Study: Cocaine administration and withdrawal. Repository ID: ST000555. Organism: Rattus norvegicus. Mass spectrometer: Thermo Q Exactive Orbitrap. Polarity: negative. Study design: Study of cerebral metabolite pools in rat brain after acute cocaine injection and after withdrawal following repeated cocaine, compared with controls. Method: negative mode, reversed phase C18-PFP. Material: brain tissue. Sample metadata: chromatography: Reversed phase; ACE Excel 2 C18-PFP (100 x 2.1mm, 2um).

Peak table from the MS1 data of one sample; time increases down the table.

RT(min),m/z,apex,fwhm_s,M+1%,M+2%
0.55,233.0,8.4e4,2,10,7
0.58,259.0,2.0e5,2,9,-
0.58,133.0,9.4e4,3,6,-
0.58,129.0,4.3e4,3,18,-
0.59,96.9,7.9e5,2,-,-
0.59,171.0,6.3e5,2,3,-
0.59,269.0,5.0e5,2,5,-
0.59,117.0,3.7e5,2,5,2
0.59,366.8,3.7e5,2,4,-
0.59,292.9,3.6e5,2,-,-
0.59,101.0,2.4e5,2,-,-
0.59,147.1,1.9e5,4,8,-
0.59,357.0,1.8e5,2,9,-
0.59,397.9,1.7e5,2,23,-
0.59,390.7,1.5e5,2,-,-
0.59,343.0,1.4e5,2,12,4
0.59,430.9,9.2e4,2,-,-
0.59,440.8,8.5e4,2,-,-
0.59,471.9,8.1e4,2,-,-
0.59,454.8,7.0e4,2,-,-
0.59,464.6,7.0e4,2,-,-
0.59,528.8,3.8e4,2,19,-
0.59,145.0,8.2e5,2,-,-
0.59,300.1,2.4e5,2,11,-
0.59,174.1,1.0e5,3,-,-
0.59,495.7,9.9e4,2,14,-
0.59,243.0,8.9e4,2,-,-
0.59,531.7,6.1e4,2,-,-
0.59,605.7,4.6e4,2,-,-
0.59,131.1,4.5e4,2,-,-
0.59,87.0,4.1e4,2,-,-
0.59,703.6,3.9e4,3,-,-
0.60,188.1,7.5e4,2,-,-
0.60,335.9,6.1e4,2,-,-
0.60,855.7,4.9e4,2,-,-
0.60,475.9,4.8e4,2,-,-
0.60,504.8,4.6e4,1,-,-
0.60,616.8,4.3e4,2,-,-
0.61,140.0,4.8e5,2,3,-
0.61,238.0,1.8e5,2,6,-
0.61,561.9,1.2e5,1,-,-
0.61,421.0,9.5e4,2,24,-
0.61,157.0,9.0e4,2,-,-
0.61,280.0,8.7e4,2,-,-
0.61,518.9,8.0e4,2,-,-
0.61,378.0,4.6e4,2,-,-
0.61,378.8,3.9e4,2,-,-
0.61,333.1,1.6e6,2,11,-
0.61,146.0,1.0e6,2,-,-
0.61,244.0,7.0e5,2,-,-
0.61,258.0,1.7e5,2,-,-
0.61,469.9,1.6e5,3,-,-
0.61,323.1,1.5e5,2,-,-
0.61,329.1,9.5e4,2,-,-
0.61,281.1,9.1e4,2,-,-
0.61,565.1,8.8e4,2,18,-
0.61,464.0,8.7e4,2,-,-
0.61,427.0,8.5e4,2,21,-
0.61,604.8,7.1e4,3,-,-
0.61,132.1,6.9e4,2,-,-
0.61,287.0,6.5e4,2,-,-
0.61,787.9,6.2e4,2,37,-
0.61,102.0,6.1e4,2,-,-
0.61,652.9,5.8e4,3,-,-
0.61,505.9,4.9e4,2,-,-
0.61,604.0,4.3e4,2,-,-
0.61,835.9,4.1e4,2,-,-
0.61,610.6,4.0e4,2,-,-
0.62,218.0,3.1e5,2,-,-
0.62,358.9,8.8e4,2,-,-
0.62,220.1,8.1e4,2,-,-
0.62,365.0,6.3e4,2,-,-
0.62,547.9,5.2e4,2,-,-
0.62,542.0,4.9e4,2,-,-
0.62,830.0,4.4e4,2,-,-
0.62,154.0,3.9e4,2,-,-
0.62,656.9,3.9e4,4,-,-
0.62,658.9,3.8e4,2,-,-
0.62,195.1,9.6e5,2,8,2
0.62,165.1,2.7e5,2,-,-
0.62,135.1,1.5e5,2,-,-
0.62,302.2,4.6e4,2,-,-
0.62,361.1,4.4e4,3,-,-
0.63,606.2,1.2e5,3,-,-
0.64,208.0,6.6e4,3,-,-
0.64,131.0,6.0e4,4,-,-
0.65,214.1,6.6e5,3,9,3
0.65,124.0,4.2e5,3,-,-
0.65,245.0,1.6e5,3,-,-
0.65,104.0,1.4e5,2,-,-
0.65,229.0,8.7e4,2,22,-
0.65,267.0,7.7e4,4,-,-
0.65,236.1,6.4e4,2,-,-
0.65,292.1,5.5e4,2,-,-
0.65,314.1,4.9e4,3,-,-
0.65,224.0,4.4e4,5,-,-
0.65,283.1,3.9e4,3,-,-
0.65,145.0,8.8e5,3,-,-
0.65,318.1,1.0e5,3,21,25
0.65,88.0,8.7e4,3,-,-
0.65,382.2,6.6e4,2,38,28
0.65,291.1,5.0e4,2,-,-
0.65,311.0,4.6e4,3,30,-
0.65,284.1,4.5e4,3,-,-
0.65,388.9,4.2e4,3,37,-
0.65,330.0,4.0e4,2,-,-
0.65,405.0,4.0e4,3,-,-
0.66,118.0,3.4e5,3,-,-
0.66,332.1,3.0e5,2,-,-
0.66,298.1,2.5e5,2,22,-
0.66,305.1,1.5e5,2,30,27
0.66,400.9,1.0e5,2,39,-
0.66,304.0,7.4e4,3,-,-
0.66,286.1,6.6e4,2,-,-
0.66,268.1,6.6e4,3,-,-
0.66,442.0,4.5e4,3,-,-
0.66,252.1,4.3e4,3,-,-
0.66,200.9,4.1e4,5,-,-
0.66,398.1,4.0e4,4,-,-
0.66,321.1,3.8e4,3,-,-
0.66,443.0,3.8e4,3,-,-
0.67,179.0,2.2e6,2,6,2
0.67,186.0,7.9e5,2,10,-
0.67,366.0,5.5e5,2,20,8
0.67,325.1,4.7e5,2,14,9
0.67,185.1,3.0e5,3,-,-
0.67,119.0,2.0e5,3,-,-
0.67,101.0,1.2e5,3,-,-
0.67,184.2,1.1e5,2,-,-
0.67,117.0,9.1e4,3,-,-
0.67,393.9,8.2e4,3,-,-
0.67,372.2,8.2e4,3,-,-
0.67,143.1,7.8e4,2,-,-
0.67,260.9,7.4e4,3,-,-
0.67,331.2,7.3e4,2,-,-
0.67,93.1,5.4e4,2,-,-
0.67,435.9,5.3e4,3,-,-
0.67,388.1,5.0e4,2,-,-
0.67,403.0,5.0e4,3,-,-
0.67,270.0,4.5e4,3,-,-
0.67,105.1,4.2e4,2,-,-
0.67,149.0,4.1e4,2,-,-
0.67,225.0,4.0e4,2,-,-
0.67,358.9,3.7e5,2,16,-
0.67,89.0,3.3e5,2,11,-
0.67,161.0,1.9e5,6,11,-
0.67,113.0,1.2e5,2,11,-
0.67,396.9,8.9e4,3,-,-
0.67,404.1,8.6e4,2,-,-
0.67,263.0,6.0e4,3,-,-
0.67,381.1,5.7e4,2,-,-
0.67,375.1,5.0e4,3,-,-
0.67,232.1,4.6e4,3,-,-
0.67,374.1,4.5e4,4,-,-
0.67,395.0,4.3e4,3,-,-
0.67,123.2,4.0e4,2,-,-
0.67,411.1,3.9e4,2,-,-
0.68,344.1,2.3e5,2,18,15
0.68,164.1,2.1e5,2,-,-
0.68,87.0,2.0e5,2,-,-
0.68,351.1,1.4e5,2,-,-
0.68,353.2,8.0e4,2,-,-
0.68,350.4,4.4e4,3,-,-
0.69,128.0,2.8e5,2,10,-
0.69,308.1,1.7e5,2,17,-
0.69,315.2,1.3e5,2,13,17
0.69,347.0,8.1e4,2,31,24
0.69,376.1,8.0e4,2,-,-
0.69,354.0,7.9e4,2,33,-
0.69,251.1,6.5e4,2,-,-
0.69,385.0,6.3e4,1,-,-
0.69,391.0,4.9e4,2,-,-
0.69,363.0,3.9e4,4,-,-
0.69,357.0,2.5e5,2,-,-
0.69,173.1,2.2e5,5,9,13
0.69,373.0,2.0e5,4,-,-
0.69,379.0,5.0e4,2,-,-
0.69,547.0,4.7e4,2,-,-
0.69,692.2,4.1e4,3,-,-
0.69,753.0,4.0e4,2,-,-
0.69,562.8,4.0e4,3,-,-
0.70,167.0,4.6e6,2,7,1
0.70,335.0,1.9e6,2,12,2
0.70,540.6,8.9e4,2,-,-
0.70,670.0,7.4e4,1,43,-
0.70,708.4,7.0e4,2,16,-
0.70,888.8,6.5e4,2,36,-
0.70,714.8,5.5e4,3,-,-
0.70,882.4,4.9e4,2,54,-
0.71,321.9,5.2e4,2,-,-
0.71,721.0,4.3e4,3,21,-
0.72,91.0,2.4e6,2,4,-
0.72,135.0,4.9e5,2,5,4
0.72,509.0,4.9e5,2,21,5
0.72,154.0,3.9e5,3,10,-
0.72,183.1,7.1e4,2,-,-
0.72,387.0,5.3e4,5,-,-
0.72,341.0,5.8e5,3,12,-
0.72,683.0,2.9e5,2,21,10
0.72,496.1,1.9e5,3,23,-
0.72,515.1,1.3e5,3,20,-
0.73,221.1,4.9e4,4,-,-
0.73,844.8,4.5e4,3,53,23
0.74,114.0,3.3e5,2,9,-
0.74,845.0,7.7e4,2,31,13
0.74,166.0,5.4e4,2,-,-
0.75,658.1,4.7e4,5,29,-
0.76,225.1,7.1e4,2,14,7
0.78,408.0,5.5e4,3,15,5
0.79,253.1,1.3e6,3,10,3
0.79,507.0,1.3e5,2,19,-
0.80,427.1,8.8e4,2,20,5
0.80,756.8,5.0e4,3,20,-
0.80,503.1,2.0e6,2,18,5
0.80,677.1,2.0e5,2,25,7
0.80,424.9,5.1e4,2,-,-
0.80,383.2,4.1e4,2,27,-
0.81,549.0,6.3e4,2,26,9
0.82,389.2,1.2e5,2,15,3
0.83,197.1,4.2e4,2,10,-
0.85,116.0,4.0e5,2,7,1
0.85,179.0,1.4e5,2,9,-
0.86,665.1,8.1e5,2,24,7
0.86,304.1,1.3e5,3,13,9
0.87,817.0,9.6e4,2,40,10
0.87,235.1,3.9e4,2,-,-
0.88,151.0,2.7e5,2,10,1
0.88,382.1,7.2e4,2,18,-
0.90,415.2,2.4e5,3,20,4
0.93,196.0,9.6e4,2,13,-
0.93,862.1,6.1e4,2,44,12
0.95,283.1,1.1e5,2,12,3
0.95,201.1,4.6e4,3,11,-
0.96,305.0,6.3e4,2,9,3
1.00,181.0,1.2e5,3,9,-
1.00,192.0,8.6e4,3,21,4
1.03,827.1,1.2e6,5,33,10
1.03,349.2,5.4e4,2,18,-
1.03,151.0,5.7e5,2,8,5
1.03,978.9,1.7e5,3,38,16
1.04,405.2,5.5e4,2,23,9
1.05,148.1,7.9e4,2,11,-
1.06,357.1,5.2e4,4,-,-
1.08,122.0,5.5e4,2,8,-
1.08,183.0,4.8e4,6,-,-
1.18,989.2,1.5e6,2,40,14
1.18,494.3,4.6e4,2,21,7
1.20,168.0,6.2e4,2,12,-
1.25,223.0,1.6e5,3,11,2
1.26,242.1,9.9e4,3,13,-
1.30,575.2,3.8e4,3,-,-
1.33,236.1,8.7e4,2,17,3
1.34,130.0,2.6e5,2,8,1
1.34,737.3,1.0e5,2,24,-
1.34,344.1,4.3e4,2,15,-
1.35,818.4,3.6e5,2,-,-
1.36,899.5,4.1e5,2,27,-
1.36,278.1,2.7e5,2,12,3
1.36,557.0,2.1e5,2,22,7
1.37,899.3,2.9e5,4,39,-
1.37,900.0,2.5e5,3,-,-
1.37,318.0,1.7e5,2,15,6
1.38,980.4,3.4e5,2,42,-
1.38,521.9,1.1e5,2,21,8
1.39,243.0,1.2e6,2,10,2
1.39,133.1,7.7e5,2,8,-
1.39,487.0,5.5e5,2,21,6
1.39,111.0,3.8e5,2,-,-
1.39,377.0,5.9e4,2,23,-
1.39,289.0,4.4e4,2,13,8
1.40,130.1,3.5e5,2,8,-
1.40,393.1,8.9e4,2,18,11
1.41,462.0,5.7e4,1,22,14
1.42,218.1,1.3e6,2,9,1
1.42,437.0,3.1e5,2,18,4
1.44,232.0,7.2e4,2,11,5
1.44,257.1,7.0e4,2,13,-
1.45,384.2,7.9e4,2,19,-
1.46,247.1,9.3e4,2,13,7
1.49,443.2,2.7e5,2,26,6
1.49,314.1,6.6e4,2,17,5
1.52,405.2,3.1e5,2,16,3
1.52,811.1,4.5e4,1,38,10
1.53,673.1,1.8e5,2,26,6
1.54,267.1,3.1e6,2,13,2
1.54,535.0,5.3e5,1,24,5
1.54,802.9,3.4e5,4,35,8
1.54,275.2,1.1e5,2,10,4
1.54,802.8,3.7e5,3,32,7
1.54,135.0,4.7e4,2,6,-
1.55,697.0,1.3e5,1,28,6
1.56,429.2,2.2e5,2,16,-
1.56,859.1,4.0e4,2,32,-
1.57,283.1,1.7e5,3,-,-
1.57,380.2,1.5e5,2,21,5
1.58,170.1,4.0e4,2,-,-
1.59,282.1,8.6e5,2,-,-
1.59,565.1,9.2e4,2,24,-
1.59,412.1,8.3e4,2,28,9
1.59,848.0,7.1e4,2,43,22
1.59,203.0,6.3e4,2,12,11
1.64,344.0,4.3e4,2,18,8
1.64,274.2,8.4e4,2,15,3
1.64,157.1,4.2e4,2,13,-
1.65,210.0,8.8e4,2,11,-
1.67,933.4,8.5e4,2,54,15
1.67,176.0,4.0e4,4,15,5
1.68,400.1,4.7e4,2,-,-
1.69,369.1,1.7e5,2,18,4
1.70,238.0,8.9e4,2,19,-
1.72,410.1,4.1e4,2,20,-
1.75,267.1,1.7e5,2,15,8
1.75,416.2,1.0e5,2,20,9
1.75,279.1,5.0e4,2,25,-
1.76,426.2,5.4e4,2,24,8
1.78,369.2,2.4e5,2,17,4
1.78,585.0,5.5e5,2,20,6
1.78,292.1,4.8e5,2,12,2
1.78,207.1,1.6e5,2,-,-
1.80,281.1,5.1e4,2,15,-
1.81,395.2,4.1e4,1,19,16
1.82,233.0,4.6e5,2,10,6
1.82,243.1,4.0e4,2,14,-
1.84,296.1,9.8e4,2,15,-
1.84,364.2,7.2e4,2,19,6
1.84,759.1,4.3e4,2,23,14
1.86,352.1,3.9e4,2,20,10
1.87,411.2,7.2e4,2,23,13
1.88,453.2,1.1e5,2,20,5
1.88,499.2,7.5e4,2,29,10
1.89,526.3,6.4e4,2,25,13
1.90,172.1,1.0e6,2,10,1
1.90,171.2,8.8e4,2,-,-
1.90,345.1,4.6e4,2,25,6
1.90,218.1,4.0e4,2,22,-
1.91,549.2,6.9e4,2,24,16
1.92,369.2,5.6e4,2,17,9
1.93,164.0,7.0e5,2,11,1
1.93,368.2,6.2e4,2,-,-
1.94,274.0,3.9e5,2,13,6
1.95,217.0,6.0e4,2,-,-
1.95,434.2,4.6e4,2,18,-
1.96,222.0,9.0e4,2,13,-
1.97,266.0,5.3e4,2,15,9
2.00,680.3,5.0e4,3,42,12
2.00,345.1,9.8e4,2,14,9
2.00,694.6,8.3e4,2,-,-
2.04,235.1,6.5e4,2,14,-
2.05,518.3,4.2e5,2,25,6
2.05,258.1,1.2e5,2,12,-
2.05,777.1,7.1e4,2,40,16
2.07,680.3,5.7e4,2,30,10
2.10,188.0,3.1e5,2,11,1
2.10,326.1,1.5e5,3,19,7
2.10,515.0,8.2e4,2,23,-
2.12,518.2,1.0e5,2,26,-
2.13,874.9,1.2e5,2,40,14
2.13,683.0,6.3e4,2,38,14
2.13,645.0,4.7e4,2,36,-
2.13,356.2,2.7e6,2,18,3
2.13,712.9,1.6e6,2,34,9
2.13,712.2,2.2e5,2,-,-
2.13,944.0,4.2e4,2,50,-
2.14,208.1,2.9e6,2,13,2
2.14,564.9,8.7e5,1,29,7
2.14,564.1,2.0e5,2,-,-
2.14,194.1,5.8e4,2,-,-
2.15,417.1,4.9e5,2,30,9
2.15,207.1,2.9e5,2,-,-
2.15,416.2,2.0e5,2,-,-
2.15,722.0,1.7e5,2,50,12
2.15,574.0,1.4e5,2,34,-
2.15,395.2,6.1e4,2,33,10
2.15,439.3,4.0e4,2,24,-
2.16,365.1,3.6e5,2,22,4
2.16,731.1,4.7e4,2,31,-
2.16,573.2,3.8e4,1,-,-
2.16,412.1,3.0e5,2,31,6
2.16,568.9,1.2e5,2,23,9
2.16,411.3,7.5e4,2,-,-
2.16,560.0,6.7e4,2,22,-
2.16,549.2,4.8e4,2,28,-
2.17,203.1,2.4e6,2,11,2
2.17,407.0,7.6e5,2,23,4
2.17,544.2,2.8e5,2,33,6
2.17,500.4,4.7e4,2,29,13
2.17,272.1,1.2e5,2,13,6
2.17,427.2,1.1e5,2,23,-
2.17,633.3,9.2e4,2,47,20
2.17,429.2,8.0e4,3,29,14
2.17,839.1,4.3e4,2,59,27
2.18,518.2,4.8e4,2,24,-
2.19,222.1,4.8e4,2,14,-
2.19,258.1,3.8e4,2,17,-
2.22,356.2,3.0e5,2,18,-
2.22,712.9,7.6e4,2,31,16
2.26,249.1,3.0e5,2,14,2
2.26,499.0,8.1e4,2,25,6
2.27,176.0,4.5e4,3,16,-
2.28,701.6,1.5e5,2,18,-
